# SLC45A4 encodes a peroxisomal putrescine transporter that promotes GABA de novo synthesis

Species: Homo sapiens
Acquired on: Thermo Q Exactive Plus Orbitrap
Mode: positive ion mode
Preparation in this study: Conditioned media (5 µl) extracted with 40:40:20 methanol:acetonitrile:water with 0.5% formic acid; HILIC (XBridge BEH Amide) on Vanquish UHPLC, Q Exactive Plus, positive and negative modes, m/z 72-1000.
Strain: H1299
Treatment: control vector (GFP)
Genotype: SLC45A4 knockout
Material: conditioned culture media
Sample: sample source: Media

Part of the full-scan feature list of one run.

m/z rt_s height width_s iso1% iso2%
176.055 367 4.4e5 2 - -
626.909 367 2.4e5 4 - -
383.204 368 4.0e6 11 20 -
393.297 368 3.0e5 12 - -
522.924 368 2.8e5 3 - -
215.986 368 2.7e5 17 - -
133.983 368 1.2e6 22 - -
444.961 368 5.9e5 14 - -
239.089 368 2.5e5 7 - -
140.068 368 3.7e6 10 - -
105.043 368 2.7e6 3 - -
344.985 368 1.0e6 15 - -
362.957 368 1.0e6 16 11 -
520.946 368 4.8e5 13 - -
366.976 368 3.1e5 10 - -
225.035 368 2.6e5 6 - -
268.860 369 4.0e5 3 - -
426.988 369 7.1e5 15 - -
510.938 369 3.0e5 9 - -
486.488 369 2.9e5 6 - -
697.914 370 2.5e5 8 - -
497.968 370 2.0e6 7 - -
673.954 370 1.1e6 6 - -
598.990 370 1.1e6 8 19 -
496.959 370 6.8e5 10 - -
414.955 370 6.4e5 11 - -
837.960 370 5.2e5 5 - -
519.982 370 4.7e5 5 - -
890.942 370 4.3e5 6 - -
578.961 370 4.2e5 9 - -
681.019 370 3.8e5 6 - -
779.917 370 3.7e5 6 - -
715.457 370 3.5e5 5 - -
830.951 370 2.6e5 4 - -
972.945 370 2.5e5 5 - -
736.969 370 2.5e5 5 - -
567.990 370 3.4e6 5 - -
418.989 370 3.3e6 8 - -
784.978 370 3.2e6 6 - -
598.014 370 2.6e6 7 25 -
500.992 370 2.1e6 7 - -
866.981 370 1.7e6 6 24 -
582.995 370 1.5e6 6 17 -
591.951 370 1.2e6 7 - -
562.930 370 1.1e6 9 - -
726.936 370 1.0e6 7 - -
632.952 370 1.0e6 6 40 -
808.939 370 1.0e6 7 - -
786.956 370 9.5e5 8 - -
278.944 370 6.8e5 11 - -
603.932 370 6.3e5 3 - -
105.026 370 6.3e5 2 - -
796.959 370 6.1e5 5 - -
624.931 370 5.2e5 11 - -
650.495 370 4.4e5 5 - -
691.496 370 4.0e5 4 - -
568.978 370 3.1e5 3 - -
686.924 370 2.8e5 7 - -
666.946 370 2.4e5 2 - -
254.983 370 1.5e7 9 - -
374.963 370 1.5e7 10 - -
679.014 370 8.3e6 6 - -
434.008 370 6.6e6 8 20 -
105.996 370 5.6e6 12 - -
526.988 370 3.7e6 6 - -
271.002 370 3.0e6 9 - -
434.984 370 1.5e6 9 - -
649.993 370 1.4e6 5 - -
661.973 370 1.3e6 5 - -
550.950 370 1.2e6 6 - -
621.976 370 1.0e6 7 - -
743.977 370 8.5e5 5 - -
485.987 370 7.9e5 6 - -
212.972 370 7.8e5 12 - -
755.957 370 6.8e5 6 20 -
186.915 370 6.2e5 2 - -
297.989 370 6.1e5 11 - -
560.983 370 6.0e5 4 - -
747.001 370 5.8e5 5 - -
849.940 370 5.4e5 4 - -
268.858 370 5.3e5 5 - -
844.022 370 5.2e5 5 - -
825.979 370 5.1e5 3 - -
542.928 370 4.6e5 13 - -
244.954 370 4.5e5 8 - -
738.917 370 4.1e5 8 - -
334.984 370 3.8e5 8 - -
911.006 370 3.0e5 5 - -
686.437 370 3.0e5 2 - -
393.209 370 2.8e5 12 - -
768.439 370 2.7e5 3 - -
949.987 370 2.5e5 6 - -
861.921 370 2.5e5 8 - -
498.956 371 2.9e5 6 - -
852.965 371 2.6e5 6 - -
80.948 371 2.5e5 12 - -
731.996 371 5.0e5 4 - -
919.961 371 3.0e5 5 - -
132.003 371 3.0e5 11 - -
271.973 371 2.9e5 9 - -
